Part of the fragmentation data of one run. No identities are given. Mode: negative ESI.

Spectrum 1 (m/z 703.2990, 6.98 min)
peak_mz,I(rel)
337.0378,40.2
383.1043,20.1
444.1409,20.1
659.2780,20.1
672.0753,20.1
679.2560,20.1
685.2789,20.1
700.3576,60.3
700.3836,20.1
703.2983,100.0

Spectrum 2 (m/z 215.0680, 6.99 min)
peak_mz,I(rel)
78.9570,100.0

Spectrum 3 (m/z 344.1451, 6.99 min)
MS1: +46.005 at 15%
peak_mz,I(rel)
59.0130,50.0
102.0573,50.0
118.0493,50.0
128.0398,100.0
146.0402,50.0
153.0627,50.0
170.0909,50.0
171.0782,50.0
195.0485,50.0
199.1061,50.0
238.1193,50.0

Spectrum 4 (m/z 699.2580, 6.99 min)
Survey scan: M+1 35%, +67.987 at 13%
peak_mz,I(rel)
114.0488,15.3
115.0488,15.3
145.0604,45.8
154.0604,30.5
167.0806,30.5
179.0536,45.8
281.0916,76.4
313.1429,45.8
313.1579,45.8
341.1100,100.0
354.2145,30.5
383.1176,61.1
398.1946,30.5
410.2119,30.5
425.1412,61.1
428.2179,61.1
443.1519,30.5
458.2186,76.4

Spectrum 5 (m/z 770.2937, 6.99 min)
peak_mz,I(rel)
154.0569,6.2
225.0954,100.0
281.0916,12.4
341.1126,12.4
383.0956,6.2
383.1204,12.4
425.1151,12.4
425.1267,6.2
425.1499,6.2
443.1312,18.6
458.2156,6.2
770.2902,6.2

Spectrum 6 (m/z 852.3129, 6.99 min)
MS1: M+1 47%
peak_mz,I(rel)
86.0256,5.4
100.0375,5.4
192.9447,5.4
225.0954,27.1
307.1126,100.0
308.0984,5.4
443.1371,16.2
792.1140,5.4
852.3070,16.2

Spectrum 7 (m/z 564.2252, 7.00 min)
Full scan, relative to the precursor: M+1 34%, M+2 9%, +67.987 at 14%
peak_mz,I(rel)
71.0131,15.1
131.0351,15.1
134.0440,15.1
171.0102,15.1
221.0597,15.1
229.0868,15.1
272.0461,15.1
384.9708,15.1
385.9667,15.1
402.9953,15.1
447.9865,15.1
472.1744,15.1
490.1802,30.2
490.2020,45.3
491.1794,15.1
520.1960,100.0
534.2043,30.2
534.2271,30.2

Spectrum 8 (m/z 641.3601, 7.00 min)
peak_mz,I(rel)
61.9867,5.3
95.9744,5.3
179.0554,5.3
281.0892,10.7
341.0996,10.7
365.2207,5.3
383.0956,5.3
383.2386,5.3
425.1325,5.3
554.3146,5.3
597.2937,5.3
597.3143,5.3
607.1556,5.3
611.3453,5.3
623.3201,5.3
641.3577,100.0

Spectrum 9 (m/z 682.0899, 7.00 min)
peak_mz,I(rel)
111.0199,6.1
150.0442,3.0
240.0922,3.0
286.9763,3.0
323.0316,6.1
337.0374,15.2
344.0228,3.0
362.0375,3.0
399.0026,6.1
461.1891,9.1
531.0296,3.0
570.0294,3.0
570.0731,6.1
570.1033,15.2
570.1133,9.1
588.1053,6.1
641.3647,9.1
682.0817,100.0

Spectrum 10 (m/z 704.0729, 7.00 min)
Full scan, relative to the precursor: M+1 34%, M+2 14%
peak_mz,I(rel)
111.0244,7.2
337.0426,14.5
344.0306,7.2
366.0133,7.2
461.1740,7.2
641.3328,7.2
682.0964,14.5
682.2689,7.2
683.0693,7.2
704.0692,100.0

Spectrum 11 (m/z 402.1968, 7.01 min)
peak_mz,I(rel)
61.9889,25.0
72.9911,50.0
73.0260,25.0
83.0145,25.0
85.0289,25.0
95.0147,25.0
99.0073,50.0
101.0195,25.0
109.0391,25.0
111.0215,25.0
113.0218,100.0
128.0208,25.0
131.0369,100.0
145.0977,50.0
154.0570,50.0
157.0063,50.0
225.0956,50.0
372.2119,50.0

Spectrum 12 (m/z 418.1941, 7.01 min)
peak_mz,I(rel)
115.0474,33.3
116.0367,33.3
127.0513,33.3
145.0943,33.3
212.0695,33.3
225.0977,33.3
226.1192,66.7
253.0809,33.3
271.1340,33.3
358.1795,100.0
370.1409,33.3
370.1706,33.3
388.1814,66.7
400.1770,33.3

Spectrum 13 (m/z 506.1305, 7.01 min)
peak_mz,I(rel)
104.0329,12.4
145.0622,100.0
176.0393,6.2
195.0821,6.2
201.0441,6.2
241.0099,6.2
242.0734,18.7
280.0233,12.4
300.0450,6.2
301.1120,6.2
325.1162,6.2
342.1284,12.4
342.1387,18.7
388.1703,6.2
421.1326,6.2
421.1557,12.4
462.1919,12.4
462.2130,6.2

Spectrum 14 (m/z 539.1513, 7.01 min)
peak_mz,I(rel)
89.0214,50.0
113.0248,50.0
118.0509,25.0
161.0409,25.0
171.0049,50.0
183.0411,25.0
195.0409,25.0
229.0849,25.0
247.0947,100.0
280.0115,25.0
301.1095,25.0
342.1284,25.0
392.1115,25.0
479.0328,25.0
495.3022,25.0
506.2415,25.0

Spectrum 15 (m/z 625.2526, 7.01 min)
peak_mz,I(rel)
80.9156,25.0
150.0408,25.0
247.0925,25.0
280.0115,25.0
404.1474,25.0
506.1750,25.0
625.2446,100.0

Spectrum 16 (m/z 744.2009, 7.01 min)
peak_mz,I(rel)
96.9654,50.0
198.9873,25.0
199.0012,100.0
625.2586,25.0
701.0120,25.0
744.1918,75.0

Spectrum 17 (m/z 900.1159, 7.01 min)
peak_mz,I(rel)
802.0760,15.8
900.1232,100.0

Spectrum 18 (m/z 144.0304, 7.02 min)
peak_mz,I(rel)
71.0060,50.0
72.9923,100.0
99.9210,100.0
114.9992,50.0

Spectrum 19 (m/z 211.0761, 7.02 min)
peak_mz,I(rel)
88.0378,100.0
110.0715,50.0

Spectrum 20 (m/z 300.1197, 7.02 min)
peak_mz,I(rel)
78.9608,66.7
87.0570,33.3
113.0367,66.7
128.0335,33.3
130.0511,100.0
144.0772,100.0
144.0823,33.3
154.0588,33.3
171.0049,33.3
172.0630,33.3
226.0833,33.3
244.0845,33.3

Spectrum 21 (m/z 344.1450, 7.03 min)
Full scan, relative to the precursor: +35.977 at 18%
peak_mz,I(rel)
61.9856,16.1
78.9583,16.1
111.0245,16.1
128.0335,100.0
128.0431,48.5
144.0266,16.1
146.0471,48.5
155.1175,16.1
171.0729,16.1
199.1063,32.3
256.1302,32.3

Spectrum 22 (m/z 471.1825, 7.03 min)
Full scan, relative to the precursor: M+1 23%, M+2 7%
peak_mz,I(rel)
93.0458,3.8
96.0089,3.8
113.0352,3.8
137.0394,5.8
154.0605,100.0
190.0592,9.6
234.0434,3.8
234.0606,3.8
251.0753,31.2
334.1033,3.8
351.1406,30.4
427.2244,7.7

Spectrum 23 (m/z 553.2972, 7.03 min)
peak_mz,I(rel)
137.0344,16.5
154.0605,100.0
171.0012,8.2
171.0141,8.2
181.0901,8.2
190.0612,16.5
225.0914,16.5
251.0731,16.5
272.0510,8.2
307.0932,8.2
313.1880,16.5
351.1380,32.9
351.1564,16.5
427.2244,8.2
471.1799,16.5
471.1982,8.2
509.2621,16.5
553.3033,43.3

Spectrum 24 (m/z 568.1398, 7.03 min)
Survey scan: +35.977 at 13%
peak_mz,I(rel)
128.0367,40.0
143.0502,40.0
153.0663,20.0
160.0119,20.0
254.0766,40.0
272.0858,100.0
272.1020,20.0
286.0513,20.0
304.0523,80.0
306.0722,100.0
306.0918,20.0
338.0393,20.0
524.2134,20.0
553.2834,20.0
554.1927,20.0

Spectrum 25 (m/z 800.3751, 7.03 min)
peak_mz,I(rel)
197.0516,5.3
288.0653,5.3
306.0771,5.3
756.3579,10.6
757.3398,5.3
800.3817,100.0

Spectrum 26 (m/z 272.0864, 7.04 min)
peak_mz,I(rel)
78.9596,100.0
88.0391,8.0
96.9682,8.0
171.0050,35.1

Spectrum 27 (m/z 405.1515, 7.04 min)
peak_mz,I(rel)
96.9627,33.3
102.0560,33.3
128.0320,66.7
146.0455,33.3
155.0843,33.3
156.0658,66.7
168.0321,33.3
173.0100,33.3
179.1177,33.3
185.0523,33.3
285.0969,100.0
285.1253,33.3

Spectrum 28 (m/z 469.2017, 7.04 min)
peak_mz,I(rel)
118.0434,33.3
128.0368,66.7
140.0329,33.3
183.0279,33.3
185.0523,33.3
209.0967,33.3
210.0873,33.3
225.0430,66.7
227.1114,100.0
228.0993,33.3
239.1094,33.3
243.0211,66.7
257.1230,66.7
285.1206,33.3
324.1315,100.0
348.9745,33.3
354.1489,66.7

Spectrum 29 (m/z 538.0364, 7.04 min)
peak_mz,I(rel)
78.9608,100.0
150.0409,100.0
170.9976,50.0
174.9839,100.0
209.0987,50.0
210.9926,50.0
230.0111,50.0
272.0465,50.0
294.0296,50.0
440.0580,50.0
458.0628,50.0
538.0312,50.0

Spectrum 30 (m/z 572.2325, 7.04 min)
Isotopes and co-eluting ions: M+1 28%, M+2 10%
peak_mz,I(rel)
229.0786,20.0
236.0988,40.0
251.0643,20.0
269.0627,20.0
280.0187,40.0
291.0711,40.0
308.0939,60.0
325.1214,20.0
333.1205,20.0
351.1408,40.0
352.1263,40.0
396.1594,20.0
408.1517,100.0
452.1904,60.0
471.1833,40.0
528.0394,40.0
528.1848,60.0
528.2106,80.0

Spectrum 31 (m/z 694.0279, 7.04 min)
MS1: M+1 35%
peak_mz,I(rel)
111.0171,5.5
344.0415,5.5
366.0058,5.5
402.0402,5.5
538.0084,5.5
560.0069,11.1
560.0202,11.1
650.0493,5.5
651.0133,16.6
651.0456,5.5
651.2463,5.5
672.0318,22.1
672.0573,16.6
672.1593,5.5
672.3306,5.5
673.0558,5.5
694.0319,100.0

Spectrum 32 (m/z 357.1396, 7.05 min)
peak_mz,I(rel)
59.0109,100.0
75.0110,50.0
113.0398,50.0
127.0545,100.0
128.0273,50.0
128.0368,50.0
154.0641,50.0
165.0708,50.0
185.0809,50.0
187.0667,50.0
192.9820,50.0
206.0862,50.0
216.8931,50.0
242.1041,100.0
315.1358,50.0

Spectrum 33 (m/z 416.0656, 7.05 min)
peak_mz,I(rel)
80.9649,33.3
112.0366,33.3
164.0758,33.3
207.0354,33.3
225.0494,100.0
306.0723,33.3

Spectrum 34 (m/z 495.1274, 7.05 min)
peak_mz,I(rel)
114.0549,25.0
118.0464,50.0
128.0273,25.0
128.0368,100.0
185.0542,75.0
203.0715,50.0
225.0473,50.0
243.0189,25.0
247.0263,25.0
247.0926,75.0
247.1014,25.0
266.0930,25.0
269.0696,25.0
304.0623,50.0

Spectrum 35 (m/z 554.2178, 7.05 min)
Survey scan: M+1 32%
peak_mz,I(rel)
142.0471,4.9
142.0588,4.9
171.0785,7.4
225.0388,2.5
247.0418,2.5
269.0581,2.5
269.0719,4.9
294.0658,2.5
326.0342,2.5
326.0494,2.5
368.2673,2.5
473.0609,2.5
473.1006,4.9
554.2228,100.0

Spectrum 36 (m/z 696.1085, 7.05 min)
peak_mz,I(rel)
142.0454,33.3
171.0693,33.3
349.0165,33.3
473.0823,33.3
475.1996,100.0
475.2241,33.3
513.0332,33.3
554.2129,100.0
555.0898,33.3
576.2502,100.0
678.0958,33.3

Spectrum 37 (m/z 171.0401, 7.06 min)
peak_mz,I(rel)
59.0141,100.0
78.9608,66.7

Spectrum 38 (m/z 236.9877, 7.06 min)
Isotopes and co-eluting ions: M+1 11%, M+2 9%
peak_mz,I(rel)
43.0013,100.0
102.9693,13.7
107.0586,4.6
110.0701,9.1
115.0037,4.6
120.9803,22.9
138.9839,22.9
154.0605,4.6
174.9634,4.6

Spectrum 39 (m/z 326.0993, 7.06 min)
peak_mz,I(rel)
78.9595,66.7
115.0037,66.7
128.0383,33.3
143.0401,33.3
150.0150,66.7
158.0150,66.7
167.0426,33.3
167.0771,33.3
181.0580,33.3
207.0454,100.0
211.1068,33.3
221.0536,66.7
264.0546,66.7
264.0728,33.3
282.0633,33.3

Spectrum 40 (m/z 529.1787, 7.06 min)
peak_mz,I(rel)
128.0352,66.7
167.0372,33.3
192.0344,33.3
207.0393,33.3
265.0121,33.3
265.0693,33.3
280.0139,33.3
280.0280,33.3
300.1131,100.0
305.0946,33.3
339.1150,66.7
343.1063,33.3
347.0530,33.3
411.1263,33.3
424.1803,66.7
443.1464,66.7
443.1731,33.3
461.1564,33.3

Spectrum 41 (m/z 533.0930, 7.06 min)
peak_mz,I(rel)
211.0435,25.0
225.0408,75.0
225.0535,50.0
225.0935,25.0
250.0789,25.0
269.0741,50.0
276.0566,50.0
280.0233,25.0
282.0562,25.0
294.0729,50.0
326.0340,75.0
328.0593,100.0
342.0166,25.0
424.1716,25.0
455.0483,25.0
471.0550,25.0
489.1640,25.0
511.1474,25.0

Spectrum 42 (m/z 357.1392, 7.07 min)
peak_mz,I(rel)
75.0024,50.0
113.0322,50.0
119.0331,50.0
128.0304,100.0
131.0369,50.0
167.0862,100.0
193.0600,50.0
198.1300,50.0
222.9882,50.0
226.1615,50.0
242.1062,50.0

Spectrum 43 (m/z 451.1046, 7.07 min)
peak_mz,I(rel)
113.0367,13.3
128.0367,53.2
141.0723,39.9
185.0445,13.3
185.0560,100.0
195.0625,13.3
203.0514,13.3
203.0635,13.3
225.0472,86.1
247.0284,13.3

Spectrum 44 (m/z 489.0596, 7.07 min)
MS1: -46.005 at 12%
peak_mz,I(rel)
59.0087,10.0
128.0304,10.0
150.0185,10.0
181.0618,10.0
207.0434,10.0
225.0472,100.0
241.0165,10.0
300.1545,10.0
329.0195,10.0
446.0619,10.0
473.0852,10.0

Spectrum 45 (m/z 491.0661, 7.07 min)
peak_mz,I(rel)
78.9608,40.7
128.0336,16.3
225.0472,40.7
225.0999,8.1
243.0276,100.0
243.0933,16.3
308.9774,8.1
326.9989,32.6
491.0678,8.1

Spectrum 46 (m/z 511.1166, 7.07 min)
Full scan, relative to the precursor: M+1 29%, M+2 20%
peak_mz,I(rel)
78.9595,11.5
105.9970,11.5
128.0320,17.3
143.0469,28.8
160.0083,11.5
169.0627,17.3
174.0261,11.5
175.0173,17.3
179.0462,17.3
185.0522,11.5
197.0595,17.3
210.0893,17.3
242.0647,11.5
254.0767,37.3
272.0881,28.8
286.0490,23.0
304.0646,100.0
306.0722,23.0

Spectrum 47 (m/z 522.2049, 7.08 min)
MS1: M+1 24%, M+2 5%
peak_mz,I(rel)
196.0745,12.5
205.0808,9.6
211.0354,15.1
228.0631,18.9
241.0405,9.6
253.0921,7.7
258.0768,18.8
302.0979,9.6
328.1280,19.2
358.1423,81.3
372.1441,9.6
373.1369,7.7
402.1612,41.6
421.1557,7.7
448.1743,10.0
478.1660,62.4
492.2018,11.7
522.2047,100.0

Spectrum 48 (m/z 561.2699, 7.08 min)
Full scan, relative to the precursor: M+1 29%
peak_mz,I(rel)
104.0315,14.8
171.0086,14.8
184.0767,14.8
196.0705,14.8
202.0795,14.8
205.0768,14.8
211.0333,29.7
241.0557,44.5
258.0701,29.7
328.1280,44.5
358.1317,100.0
358.1476,59.4
402.1584,74.2
402.1781,29.7
403.1650,29.7
478.1783,59.4
522.1918,73.8
543.2683,74.2

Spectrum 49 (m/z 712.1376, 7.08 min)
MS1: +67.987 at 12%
peak_mz,I(rel)
78.9620,3.3
184.0748,3.3
346.0407,3.3
358.1290,3.3
365.0653,3.3
407.9955,3.3
408.0210,6.5
445.0386,6.5
522.1822,3.3
522.1982,6.5
543.2388,3.3
543.2716,3.3
561.2510,3.3
562.2601,3.3
637.1094,6.5
680.0912,3.3
680.1022,6.5
712.1388,100.0

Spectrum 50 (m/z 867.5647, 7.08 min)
peak_mz,I(rel)
522.1918,4.2
712.0751,4.2
712.0975,4.2
712.1463,21.1
712.1725,4.2
712.4088,8.5
713.1741,4.2
823.5197,8.5
823.5479,8.5
867.5618,100.0

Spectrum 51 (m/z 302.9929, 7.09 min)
peak_mz,I(rel)
71.0131,50.0
78.9583,100.0
115.0022,50.0
145.0994,50.0
167.9737,50.0
182.9308,50.0
243.0297,50.0

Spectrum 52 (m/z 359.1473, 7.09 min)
peak_mz,I(rel)
59.0152,100.0
78.9620,50.0
96.0048,50.0
109.0112,50.0
115.0474,50.0
119.0484,50.0
134.0603,50.0
159.0836,50.0
181.0598,50.0
181.0957,50.0
185.0540,50.0
196.0587,50.0
211.0761,50.0
225.0850,100.0
255.0653,50.0
272.0927,100.0

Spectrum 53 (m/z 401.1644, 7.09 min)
peak_mz,I(rel)
59.0120,25.0
74.0260,25.0
88.0430,25.0
128.0351,25.0
132.0263,75.0
146.0437,25.0
154.0553,25.0
167.0825,25.0
170.0892,25.0
225.0302,25.0
225.0471,100.0
228.0991,25.0
357.1457,25.0

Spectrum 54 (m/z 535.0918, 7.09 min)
peak_mz,I(rel)
78.9595,100.0
115.0022,50.0
225.0492,100.0
243.0275,100.0
326.0365,50.0
371.0145,50.0

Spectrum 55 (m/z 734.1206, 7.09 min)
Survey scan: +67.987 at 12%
peak_mz,I(rel)
243.0231,100.0
490.0095,100.0
557.0775,100.0
614.9678,100.0

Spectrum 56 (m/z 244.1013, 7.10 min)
peak_mz,I(rel)
78.9595,100.0
96.9709,10.3
102.0588,5.2
113.0770,5.2
114.0608,7.8
115.0564,5.2
155.1157,5.2

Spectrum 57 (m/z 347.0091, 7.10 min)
peak_mz,I(rel)
78.9633,100.0
150.0133,18.6
188.9856,18.6
247.0173,18.6
264.9984,18.6

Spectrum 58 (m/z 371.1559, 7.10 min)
peak_mz,I(rel)
59.0120,50.0
113.0725,100.0
128.0351,100.0
145.0588,50.0
146.0488,50.0
180.1082,50.0
194.9427,50.0
225.0387,50.0
225.0956,50.0
242.1040,50.0

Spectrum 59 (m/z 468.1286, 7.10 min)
peak_mz,I(rel)
78.9608,25.0
120.0440,25.0
128.0319,25.0
164.0415,25.0
185.0521,25.0
185.0636,50.0
225.0471,100.0
243.0275,75.0
243.0932,25.0
249.0799,25.0
284.1390,25.0
285.1252,25.0
305.0184,25.0
316.1241,50.0
328.1330,25.0
339.0812,100.0
346.1373,25.0
436.1607,50.0

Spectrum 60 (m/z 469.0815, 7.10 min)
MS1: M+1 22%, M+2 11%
peak_mz,I(rel)
78.9595,33.3
114.0563,6.7
128.0335,20.0
164.0325,13.3
185.0598,20.0
203.0594,6.7
225.0471,100.0
227.1134,6.7
231.0798,6.7
243.0253,49.5
243.0932,6.7
257.1273,6.7
305.0086,6.7
309.9463,6.7
324.1313,6.7
339.0812,13.3
340.0755,6.7
354.1460,13.3

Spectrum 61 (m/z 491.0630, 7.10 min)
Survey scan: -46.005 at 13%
peak_mz,I(rel)
78.9608,20.2
128.0367,13.5
181.0504,6.7
207.0332,13.5
225.0492,20.2
243.0056,13.3
243.0275,100.0
243.1064,13.5
308.9970,13.5
326.9962,13.5
348.9690,6.7
473.2042,6.7

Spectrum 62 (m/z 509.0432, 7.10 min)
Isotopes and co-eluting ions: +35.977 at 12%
peak_mz,I(rel)
78.9570,14.3
171.0048,9.5
172.0096,9.5
225.0534,4.8
243.0275,100.0
243.0888,4.8
326.9454,4.8
326.9581,4.8
329.0117,4.8
344.9775,23.8
367.9840,4.8

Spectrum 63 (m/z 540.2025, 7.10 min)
peak_mz,I(rel)
78.9583,20.1
114.0218,20.1
128.0319,20.1
199.0666,20.1
243.0253,40.2
272.9509,20.1
319.1016,20.1
328.0516,40.2
344.9540,20.1
376.9001,20.1
407.9840,20.1
540.2004,100.0

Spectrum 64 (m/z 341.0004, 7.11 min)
peak_mz,I(rel)
73.0404,80.0
78.9570,40.0
88.0431,100.0
96.9723,20.0
101.0746,20.0
118.0540,40.0
145.0622,40.0
145.0723,20.0
173.0284,20.0
194.9388,20.0
233.1586,20.0
243.0122,20.0

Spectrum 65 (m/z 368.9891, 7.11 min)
peak_mz,I(rel)
78.9583,100.0
243.0144,100.0

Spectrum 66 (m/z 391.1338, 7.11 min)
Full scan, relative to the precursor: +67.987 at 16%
peak_mz,I(rel)
59.0131,50.0
78.9558,50.0
88.0483,50.0
115.0022,50.0
127.0497,50.0
156.0657,50.0
226.0791,50.0
227.1028,100.0
247.0240,100.0
271.0854,50.0
271.1062,100.0
282.0750,50.0

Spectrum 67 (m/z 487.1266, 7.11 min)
peak_mz,I(rel)
78.9533,12.8
166.0905,6.4
179.0443,6.4
243.0275,100.0
358.1476,6.4
358.1635,6.4

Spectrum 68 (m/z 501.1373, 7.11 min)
peak_mz,I(rel)
155.0405,50.0
171.0104,25.0
185.0503,25.0
219.0422,50.0
243.0363,100.0
258.0407,25.0
457.2390,25.0
457.2780,25.0
458.1017,25.0
501.1327,50.0

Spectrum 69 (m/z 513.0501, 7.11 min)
peak_mz,I(rel)
185.0522,50.0
207.0454,100.0
225.0113,50.0
225.0239,50.0
225.0535,100.0
243.0275,100.0
247.0284,50.0
265.0899,100.0
269.0695,50.0
269.0833,100.0
304.0524,50.0
306.0599,100.0
366.9955,50.0
382.0818,50.0
501.2523,50.0
513.0425,100.0

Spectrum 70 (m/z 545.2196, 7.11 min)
peak_mz,I(rel)
96.0075,50.0
128.0320,25.0
197.0575,25.0
202.0695,50.0
227.1176,25.0
299.0916,100.0
306.0722,25.0
316.1092,25.0
407.1586,25.0
425.1677,25.0
527.2000,50.0
527.2226,25.0
545.2253,75.0

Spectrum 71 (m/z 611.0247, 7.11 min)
peak_mz,I(rel)
243.0122,50.0
344.9646,50.0
345.0063,50.0
346.0459,50.0
384.9822,100.0
446.9050,50.0
446.9377,100.0
446.9555,100.0
446.9704,50.0
513.0425,50.0
513.1157,50.0

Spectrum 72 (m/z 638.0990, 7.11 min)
peak_mz,I(rel)
243.0166,14.5
361.9951,14.5
416.9819,14.5
435.0200,14.5
446.9229,14.5
619.9783,14.5
638.0921,100.0

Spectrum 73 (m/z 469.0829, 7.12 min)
peak_mz,I(rel)
78.9608,38.6
185.0579,38.6
203.0674,25.8
225.0492,100.0
226.0558,12.9
227.1113,12.9
243.0253,51.5
305.0013,25.8
305.0160,12.9
407.1104,12.9

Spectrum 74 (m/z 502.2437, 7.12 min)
peak_mz,I(rel)
78.9595,66.7
123.0586,66.7
128.0415,33.3
145.0977,33.3
171.0030,33.3
185.0484,33.3
225.0556,100.0
243.0297,66.7
267.1001,33.3
384.9767,33.3
468.1439,33.3
469.2908,33.3
484.1887,33.3
484.2444,33.3
502.2406,66.7

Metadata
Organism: Homo sapiens
Instrument: ABI Sciex 6600 TripleTOF
Genotype: circLARP2 knockout
Material: Cultured cells
Strain: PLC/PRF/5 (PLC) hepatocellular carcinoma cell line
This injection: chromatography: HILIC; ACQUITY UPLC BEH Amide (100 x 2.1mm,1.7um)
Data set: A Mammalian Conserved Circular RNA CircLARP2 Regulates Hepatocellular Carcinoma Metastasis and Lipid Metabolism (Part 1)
